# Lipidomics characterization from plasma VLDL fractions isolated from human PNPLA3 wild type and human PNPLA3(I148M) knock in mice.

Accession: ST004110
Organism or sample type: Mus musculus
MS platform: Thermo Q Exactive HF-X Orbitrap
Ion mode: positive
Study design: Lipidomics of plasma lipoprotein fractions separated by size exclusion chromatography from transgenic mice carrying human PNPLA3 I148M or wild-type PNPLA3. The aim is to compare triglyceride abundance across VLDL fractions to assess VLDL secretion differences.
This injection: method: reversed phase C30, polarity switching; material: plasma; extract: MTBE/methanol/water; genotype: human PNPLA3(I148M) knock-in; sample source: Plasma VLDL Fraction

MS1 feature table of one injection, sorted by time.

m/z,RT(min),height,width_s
217.1197,18.69,1.3e5,13
689.6926,18.69,1.1e5,14
210.0985,18.69,1.1e5,12
261.2425,18.69,1.0e5,7
267.1438,18.69,9.9e4,8
301.1261,18.69,9.4e4,12
278.1601,18.70,1.3e5,59
281.1598,18.70,1.2e5,17
329.1571,18.70,1.1e5,22
267.1568,18.72,1.8e5,112
215.1755,18.72,1.5e5,176
265.1774,18.72,1.1e5,11
419.3154,18.73,1.2e5,4
335.9784,18.73,1.2e5,9
240.1080,18.75,1.6e5,11
333.2398,18.75,1.4e5,11
320.2560,18.78,1.1e5,11
295.2241,18.78,1.1e5,15
647.5598,18.79,1.6e5,4
476.3068,18.79,1.2e5,8
564.5554,18.79,1.2e5,11
311.1445,18.79,1.2e5,4
241.0697,18.79,1.2e5,18
321.2037,18.79,1.1e5,9
522.5082,18.79,1.1e5,11
277.2021,18.81,1.5e5,42
313.2351,18.81,1.1e5,10
279.1441,18.81,1.1e5,19
265.0035,18.82,1.6e5,54
366.1395,18.82,1.1e5,14
328.2846,18.82,1.1e5,10
381.3404,18.83,1.3e5,44
740.7005,18.83,1.2e5,11
409.3718,18.83,1.2e5,8
364.3054,18.83,1.1e5,6
281.2336,18.85,1.7e5,47
286.2377,18.85,1.5e5,34
278.2690,18.85,1.4e5,12
517.5102,18.85,1.3e5,5
564.5356,18.85,1.3e5,14
406.2932,18.85,1.2e5,6
373.1833,18.86,1.4e5,15
220.9346,18.86,1.2e5,20
226.1299,18.88,1.8e5,480
235.1917,18.88,1.4e5,5
207.1493,18.88,1.2e5,11
577.5679,18.89,1.8e5,10
534.5443,18.89,1.5e5,15
240.1809,18.89,1.4e5,18
785.6885,18.89,1.4e5,31
263.1867,18.89,1.4e5,13
224.9503,18.89,1.3e5,12
212.1759,18.89,1.1e5,8
335.2191,18.91,1.4e5,20
258.1562,18.92,1.3e5,10
272.1857,18.94,1.5e5,22
281.1598,18.94,1.4e5,7
283.0701,18.94,1.3e5,12
760.8643,18.94,1.3e5,4
327.2021,18.94,1.2e5,5
309.2034,18.95,1.9e5,323
265.1775,18.95,1.1e5,10
213.1710,18.97,1.8e5,351
230.2480,18.97,1.7e5,28
659.5140,18.97,1.4e5,45
337.1982,18.97,1.2e5,12
270.1560,18.97,1.1e5,15
305.1571,18.97,1.1e5,12
340.3323,18.98,1.4e5,72
665.5995,19.00,1.9e5,62
313.1983,19.00,1.7e5,401
476.3069,19.00,1.1e5,13
319.2242,19.00,1.1e5,9
679.6356,19.01,1.7e5,17
392.2880,19.01,1.2e5,27
341.2299,19.01,1.1e5,4
301.1261,19.01,1.1e5,7
311.2078,19.01,1.1e5,9
305.0293,19.01,1.0e5,10
264.1812,19.03,1.4e5,19
341.1571,19.03,1.4e5,35
333.2397,19.03,1.4e5,26
590.6070,19.03,1.3e5,25
430.3645,19.03,1.3e5,13
320.2559,19.03,1.3e5,28
740.5783,19.04,1.4e5,20
309.1674,19.04,1.2e5,8
261.1962,19.04,1.1e5,7
522.5079,19.04,1.0e5,7
274.2015,19.06,1.3e5,8
343.2457,19.06,1.3e5,21
209.1649,19.06,1.1e5,7
325.1616,19.07,2.5e5,405
323.2190,19.07,1.6e5,54
365.1925,19.07,1.5e5,56
295.2241,19.07,1.4e5,23
321.2643,19.07,1.4e5,43
452.3584,19.07,1.3e5,5
325.2599,19.07,1.3e5,10
248.1121,19.07,1.2e5,16
499.4041,19.07,1.1e5,7
496.3852,19.09,1.4e5,9
338.1080,19.09,1.4e5,10
675.6587,19.09,1.3e5,5
201.1235,19.09,1.2e5,27
210.0986,19.09,1.2e5,13
373.1833,19.09,1.2e5,10
228.1170,19.09,1.1e5,4
735.6378,19.10,1.9e5,45
246.1203,19.10,1.4e5,103
497.4247,19.10,1.2e5,13
531.5254,19.12,2.0e5,94
706.5946,19.12,1.3e5,15
364.3054,19.12,1.1e5,12
304.1212,19.12,1.1e5,12
542.4269,19.13,1.8e5,199
766.7181,19.13,1.4e5,24
354.2851,19.13,1.4e5,5
251.1254,19.13,1.4e5,4
513.4200,19.13,1.2e5,13
700.6071,19.14,3.6e5,115
996.9157,19.14,1.6e5,8
244.1405,19.14,1.6e5,78
281.1600,19.14,1.2e5,4
444.3237,19.14,1.1e5,5
1017.8946,19.16,3.3e5,6
995.9130,19.19,2.1e5,9
243.0194,19.19,1.2e5,10
270.1559,19.19,1.2e5,6
432.2807,19.21,1.8e5,412
301.1259,19.21,1.1e5,6
430.3642,19.21,1.0e5,8
240.1530,19.22,1.4e5,17
204.1239,19.22,1.2e5,58
257.1143,19.22,1.2e5,11
634.6338,19.23,1.4e5,20
577.5679,19.23,1.1e5,11
669.6289,19.25,1.4e5,34
660.6100,19.25,1.2e5,5
293.1723,19.25,1.1e5,8
230.2480,19.26,1.5e5,9
229.1913,19.28,1.1e5,6
266.2226,19.28,1.1e5,12
740.7012,19.31,1.5e5,9
277.0693,19.31,1.4e5,45
476.3066,19.31,1.3e5,4
243.1816,19.31,1.3e5,14
675.6586,19.31,1.2e5,7
294.2278,19.31,1.1e5,5
409.1984,19.32,1.9e5,78
220.9347,19.32,1.4e5,4
335.2191,19.32,1.4e5,27
645.6659,19.32,1.3e5,10
409.3720,19.32,1.2e5,5
415.3032,19.34,2.9e5,118
356.2854,19.34,2.1e5,108
420.3320,19.34,1.6e5,378
637.6250,19.34,1.4e5,7
354.2851,19.34,1.4e5,10
564.5548,19.34,1.3e5,27
766.7172,19.34,1.3e5,7
222.1714,19.34,1.2e5,32
518.2599,19.34,1.1e5,5
306.0313,19.34,1.0e5,9
406.2932,19.35,1.7e5,14
746.6613,19.35,1.5e5,8
265.1324,19.35,1.5e5,27
743.6778,19.37,1.2e5,5
947.9124,19.37,1.2e5,5
499.4040,19.37,1.0e5,8
321.2036,19.37,1.0e5,9
221.1759,19.38,2.0e5,370
216.1595,19.38,1.2e5,27
293.2087,19.40,1.4e5,86
659.5140,19.40,1.2e5,31
432.2385,19.40,1.1e5,17
222.1348,19.41,1.3e5,25
392.2878,19.41,1.3e5,7
283.0701,19.41,1.2e5,19
283.1874,19.42,1.7e5,131
281.2335,19.42,1.5e5,24
256.1540,19.42,9.6e4,10
343.2457,19.44,1.2e5,10
247.1552,19.44,1.1e5,10
240.1899,19.45,1.3e5,28
261.1962,19.45,1.2e5,25
349.2343,19.45,1.1e5,11
275.1467,19.47,1.3e5,6
270.1425,19.47,1.2e5,23
309.1672,19.48,1.4e5,3
785.6885,19.48,1.4e5,19
766.7171,19.48,1.4e5,7
271.1765,19.48,1.3e5,16
730.6569,19.48,1.2e5,9
633.6314,19.50,3.2e5,96
235.1181,19.50,1.1e5,6
723.5186,19.51,1.5e5,21
335.9782,19.51,1.4e5,35
210.0851,19.51,1.3e5,26
341.2300,19.51,1.3e5,7
